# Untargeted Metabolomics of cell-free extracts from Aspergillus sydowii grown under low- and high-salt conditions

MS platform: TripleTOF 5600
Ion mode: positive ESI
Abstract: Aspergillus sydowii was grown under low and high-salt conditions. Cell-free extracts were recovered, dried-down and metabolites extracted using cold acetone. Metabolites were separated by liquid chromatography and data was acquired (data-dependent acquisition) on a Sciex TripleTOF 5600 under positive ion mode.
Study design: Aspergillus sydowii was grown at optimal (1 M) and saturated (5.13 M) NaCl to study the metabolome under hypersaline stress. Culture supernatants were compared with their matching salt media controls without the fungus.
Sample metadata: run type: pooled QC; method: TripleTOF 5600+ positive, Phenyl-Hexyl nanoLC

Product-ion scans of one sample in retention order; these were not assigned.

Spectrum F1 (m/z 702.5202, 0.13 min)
m/z (Th);rel. int.
80.947;27
203.047;31
354.760;25
365.094;40
382.746;17
408.694;28
412.718;45
464.653;32
466.654;62
468.654;85
470.667;93
472.664;16
480.694;25
512.652;35
522.616;28
524.603;23
526.603;100
527.142;48
528.593;23
528.622;48
536.661;19
538.647;19
570.613;19
572.603;20
572.657;15
584.562;33
586.566;33
630.554;17

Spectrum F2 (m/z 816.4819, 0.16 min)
m/z (Th);rel. int.
80.947;27
203.046;35
254.810;19
365.094;59
380.760;16
464.664;33
466.659;49
468.654;31
480.696;17
516.707;20
522.616;41
524.605;78
524.681;17
526.588;31
527.142;25
566.602;20
578.557;24
578.663;16
580.564;50
582.563;100
584.554;65
596.498;16
606.541;18
618.521;17
626.558;22
628.562;20
640.524;22
642.544;21

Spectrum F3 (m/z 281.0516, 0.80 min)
m/z (Th);rel. int.
80.950;2
134.884;4
136.931;5
149.028;3
150.027;3
151.023;3
164.930;25
164.982;5
184.981;3
186.910;4
191.042;3
192.842;5
192.924;2
193.027;2
193.065;4
206.957;2
216.903;3
222.890;4
222.935;4
223.062;6
234.908;17
234.981;2
235.021;4
244.870;10
263.190;3
265.021;8
272.070;2
281.053;100

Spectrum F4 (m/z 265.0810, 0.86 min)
m/z (Th);rel. int.
80.949;3
84.960;5
144.980;15
149.029;10
158.997;22
170.996;3
173.011;87
177.007;9
177.063;100
191.023;5
205.002;13
207.024;3
207.072;11
218.930;2
219.018;7
219.050;3
265.079;54

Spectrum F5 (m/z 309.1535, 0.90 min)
m/z (Th);rel. int.
132.889;2
155.082;100
162.986;8
165.092;3
189.007;2
193.157;4
220.918;2
221.021;2
221.087;4
221.153;17
225.122;2
262.901;3
262.953;2
272.876;3
291.006;4
291.088;2
291.157;3

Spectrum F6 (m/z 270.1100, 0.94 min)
m/z (Th);rel. int.
127.084;5
136.062;100
136.931;19
137.063;54
138.065;32
155.083;8
158.978;4
164.935;7
177.956;29
181.024;3
182.024;5
182.063;11
182.976;8
188.012;4
204.077;4
208.031;12
208.076;4
210.057;5
211.106;4
211.917;12
212.056;7
224.035;5
224.065;27
229.003;15
229.076;4
231.014;4
247.019;6
252.097;4

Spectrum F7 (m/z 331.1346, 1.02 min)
m/z (Th);rel. int.
98.984;3
113.060;4
129.103;2
136.061;8
136.932;4
177.005;7
177.063;66
185.039;3
196.956;3
201.188;3
224.981;13
226.959;2
227.036;3
237.065;3
238.991;2
239.032;100
240.910;2
242.231;2
243.014;3
243.035;4
248.983;6
257.037;6
272.062;2
272.995;4
285.004;8
285.030;3
285.071;4
285.273;4

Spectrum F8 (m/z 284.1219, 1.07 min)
m/z (Th);rel. int.
102.127;3
135.029;3
136.933;2
152.057;100
155.082;27
195.926;2
239.966;3
242.952;4
243.005;2
266.132;2

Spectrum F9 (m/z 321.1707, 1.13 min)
m/z (Th);rel. int.
140.931;8
145.054;10
155.078;10
164.935;34
173.009;20
175.116;10
187.026;28
203.010;19
203.049;11
211.040;16
216.868;8
217.036;12
223.062;16
228.975;9
229.004;100
233.033;17
242.124;11
249.146;67
257.029;19
263.066;14
272.066;16
275.031;15
275.047;20
291.004;8
293.050;25
303.087;8
316.922;18
321.174;39

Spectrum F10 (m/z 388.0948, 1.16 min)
m/z (Th);rel. int.
73.048;2
154.074;3
155.083;2
211.988;2
215.971;2
218.043;3
227.009;3
234.035;2
241.997;2
253.998;4
254.036;12
255.005;12
256.050;2
260.125;4
266.999;20
270.000;3
271.979;3
284.047;6
290.095;4
296.048;3
300.040;21
300.073;3
305.972;2
341.956;3
342.108;3
355.070;100
370.171;2
371.103;24

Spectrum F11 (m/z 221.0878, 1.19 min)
m/z (Th);rel. int.
57.073;4
107.049;3
109.101;3
111.080;6
121.062;2
123.123;2
133.099;2
135.080;2
135.120;3
136.076;3
137.096;8
151.076;5
153.089;9
161.098;3
165.089;19
174.993;2
175.015;5
175.149;11
179.055;2
179.104;3
193.095;7
193.160;33
203.026;4
203.076;3
203.141;6
203.179;4
206.163;10
221.090;100

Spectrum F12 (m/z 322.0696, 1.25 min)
m/z (Th);rel. int.
116.968;5
131.950;6
132.964;6
143.988;6
158.973;24
160.021;5
160.948;8
160.990;20
175.991;5
188.014;36
188.985;95
189.988;12
190.030;8
192.006;8
203.973;4
217.997;4
218.992;17
230.019;8
233.947;5
234.018;100
234.051;5
234.902;5
248.028;5
276.010;8
276.027;7
276.047;8
280.958;9
304.100;9
